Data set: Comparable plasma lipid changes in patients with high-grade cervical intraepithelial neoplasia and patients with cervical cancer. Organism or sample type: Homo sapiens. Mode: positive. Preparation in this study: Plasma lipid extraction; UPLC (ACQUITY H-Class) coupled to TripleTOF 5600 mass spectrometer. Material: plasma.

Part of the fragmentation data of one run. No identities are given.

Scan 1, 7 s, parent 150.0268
+++ [above 25% of base peak]: [150.023, 150.027]
++ [5-25%]: [122.032]
+ [below 5%]: [65.037, 65.043, 66.043, 72.045, 72.051, 91.059, 93.032, 94.035, 94.041, 94.050, 115.112, 121.019, 122.029, 132.047, 132.108]

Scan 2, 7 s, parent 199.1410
+++ [above 25% of base peak]: [158.008, 158.015, 158.020, 199.140, 199.144]
++ [5-25%]: [54.986, 98.977, 111.115, 157.100, 157.972, 171.124]

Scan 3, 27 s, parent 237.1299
+++ [above 25% of base peak]: [84.084, 158.995, 237.129]
++ [5-25%]: [177.090, 195.043, 195.072]

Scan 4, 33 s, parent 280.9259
+++ [above 25% of base peak]: [149.023, 150.025, 151.023, 151.028, 151.035, 206.088, 207.088, 280.929]

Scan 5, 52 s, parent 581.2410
+++ [above 25% of base peak]: [283.107, 283.112, 581.238]
++ [5-25%]: [283.095, 295.106, 295.114]

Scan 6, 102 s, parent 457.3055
+++ [above 25% of base peak]: [457.302, 457.311]
++ [5-25%]: [59.064, 59.069, 102.127, 113.130, 117.108, 158.096, 198.984, 256.227, 259.945, 299.161, 311.103, 374.236, 440.260, 440.277]

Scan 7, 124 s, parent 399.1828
+++ [above 25% of base peak]: [399.178, 399.184]
++ [5-25%]: [59.060]

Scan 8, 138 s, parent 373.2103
+++ [above 25% of base peak]: [373.207, 373.212]
+ [below 5%]: [73.047, 149.128, 164.107, 222.930, 243.119, 246.158, 249.226, 270.887, 280.146, 283.257, 287.961, 296.192, 310.944, 328.227, 328.931, 328.998, 329.111, 332.109]

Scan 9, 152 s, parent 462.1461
+++ [above 25% of base peak]: [341.018, 429.082, 445.106, 445.118, 445.133, 462.143, 462.150]
++ [5-25%]: [341.012, 402.230, 429.105, 445.094]

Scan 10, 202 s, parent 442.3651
+++ [above 25% of base peak]: [442.359, 442.368]
++ [5-25%]: [59.064, 313.121, 322.199, 382.227, 382.238, 425.239]
+ [below 5%]: [425.367]

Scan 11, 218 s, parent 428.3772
+++ [above 25% of base peak]: [428.379]
+ [below 5%]: [59.061]

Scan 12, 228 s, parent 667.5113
+++ [above 25% of base peak]: [667.503, 667.521]
++ [5-25%]: [59.060, 659.482]

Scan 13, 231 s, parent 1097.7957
+++ [above 25% of base peak]: [1097.783, 1097.797, 1097.811]
+ [below 5%]: [144.080, 622.502, 992.086, 994.570, 1015.510, 1035.550, 1035.768, 1036.100]

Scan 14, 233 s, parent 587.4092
+++ [above 25% of base peak]: [587.402, 587.415]
++ [5-25%]: [59.064, 265.175, 329.183, 342.277, 462.874, 468.215, 498.876, 499.953, 502.968, 524.325, 525.824, 526.080, 527.121, 536.027, 543.011, 543.926]

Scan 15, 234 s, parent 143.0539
+++ [above 25% of base peak]: [82.999, 84.077, 84.082, 101.011, 101.102, 101.106, 101.111, 101.946, 101.953, 102.095, 125.022, 143.054]

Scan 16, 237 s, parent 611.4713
+++ [above 25% of base peak]: [356.081, 524.363, 524.369, 524.379, 524.388, 611.468]
++ [5-25%]: [281.043, 524.343]

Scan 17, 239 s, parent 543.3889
+++ [above 25% of base peak]: [543.339, 543.349, 543.362, 543.382, 543.388, 543.398, 543.411, 543.846]
++ [5-25%]: [543.247, 543.329, 543.418, 543.431, 543.823, 543.833, 543.853]

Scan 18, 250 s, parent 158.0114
+++ [above 25% of base peak]: [98.973, 98.975, 98.978, 98.982, 158.008, 158.011]
+ [below 5%]: [54.987, 97.991, 98.004]

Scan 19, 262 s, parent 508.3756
+++ [above 25% of base peak]: [508.368, 508.378]
+ [below 5%]: [59.070, 72.081, 403.064, 404.219, 405.219, 425.242]

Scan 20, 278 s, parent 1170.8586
+++ [above 25% of base peak]: [1170.851, 1170.861]
++ [5-25%]: [386.932, 922.846, 924.809, 1046.637, 1050.796, 1065.047, 1066.809, 1067.967, 1070.980, 1079.816, 1079.895, 1080.768, 1167.146]

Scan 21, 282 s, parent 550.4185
+++ [above 25% of base peak]: [541.901, 550.417, 550.423]
++ [5-25%]: [333.256, 444.808, 490.254, 541.395, 541.911, 542.414]

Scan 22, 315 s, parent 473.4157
+++ [above 25% of base peak]: [473.413, 473.419]
++ [5-25%]: [59.061]

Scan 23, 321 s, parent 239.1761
+++ [above 25% of base peak]: [89.060, 133.081, 133.088, 155.087, 163.081, 170.081, 183.115, 196.919, 197.088, 197.132, 239.179]

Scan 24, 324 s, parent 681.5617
+++ [above 25% of base peak]: [681.479, 681.502, 681.516, 681.539, 681.550, 681.564, 681.583, 681.989, 682.000]
++ [5-25%]: [681.454, 681.472, 681.955, 682.014]

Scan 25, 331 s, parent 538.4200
+++ [above 25% of base peak]: [505.112, 538.421, 538.427]
++ [5-25%]: [281.046, 283.041, 417.037, 521.130]

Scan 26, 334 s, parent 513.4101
+++ [above 25% of base peak]: [513.411]
++ [5-25%]: [384.227, 504.861]
+ [below 5%]: [153.065, 177.106]

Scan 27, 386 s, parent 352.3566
+++ [above 25% of base peak]: [352.356, 352.361]
++ [5-25%]: [74.093, 74.099]

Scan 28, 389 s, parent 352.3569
+++ [above 25% of base peak]: [352.356, 352.361]
++ [5-25%]: [59.061, 74.098]

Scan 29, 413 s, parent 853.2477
+++ [above 25% of base peak]: [853.244]
++ [5-25%]: [818.205]
+ [below 5%]: [166.912]

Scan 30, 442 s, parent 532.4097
+++ [above 25% of base peak]: [532.405]
++ [5-25%]: [57.072, 88.112, 104.999, 291.198, 292.211, 304.960, 327.079, 329.214, 346.211, 369.347, 414.271, 427.211, 444.871, 447.901]

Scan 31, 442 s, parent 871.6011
+++ [above 25% of base peak]: [871.589, 871.606, 871.614]
+ [below 5%]: [59.070]

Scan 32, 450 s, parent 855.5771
+++ [above 25% of base peak]: [855.572, 855.585]
++ [5-25%]: [184.074, 795.489]

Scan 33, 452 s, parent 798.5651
+++ [above 25% of base peak]: [798.534, 798.546, 798.558, 798.566, 798.574, 798.586, 798.598]
++ [5-25%]: [798.442, 798.466, 798.626, 798.634, 798.658]
+ [below 5%]: [798.885, 798.969]

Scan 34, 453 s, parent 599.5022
+++ [above 25% of base peak]: [599.499, 599.506]
++ [5-25%]: [313.276]
+ [below 5%]: [89.061]

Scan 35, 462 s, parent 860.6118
+++ [above 25% of base peak]: [860.611, 860.624]
++ [5-25%]: [842.593, 842.602]

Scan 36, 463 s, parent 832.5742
+++ [above 25% of base peak]: [832.568, 832.576]
++ [5-25%]: [774.559, 774.582]

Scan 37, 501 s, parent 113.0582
+++ [above 25% of base peak]: [69.037, 113.055, 113.058]
++ [5-25%]: [56.049, 70.069, 71.029, 84.080, 84.087, 85.064, 85.076, 95.066]

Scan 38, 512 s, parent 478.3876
+++ [above 25% of base peak]: [88.115, 478.389]
++ [5-25%]: [88.108, 88.111]
+ [below 5%]: [59.063, 371.101]

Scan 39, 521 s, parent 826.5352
+++ [above 25% of base peak]: [826.523, 826.535, 826.547]
++ [5-25%]: [768.545]
+ [below 5%]: [243.137]

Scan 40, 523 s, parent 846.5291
+++ [above 25% of base peak]: [806.552, 806.560, 806.568, 806.584, 846.523, 846.540]
++ [5-25%]: [184.075, 806.520, 806.540, 828.561, 829.602]
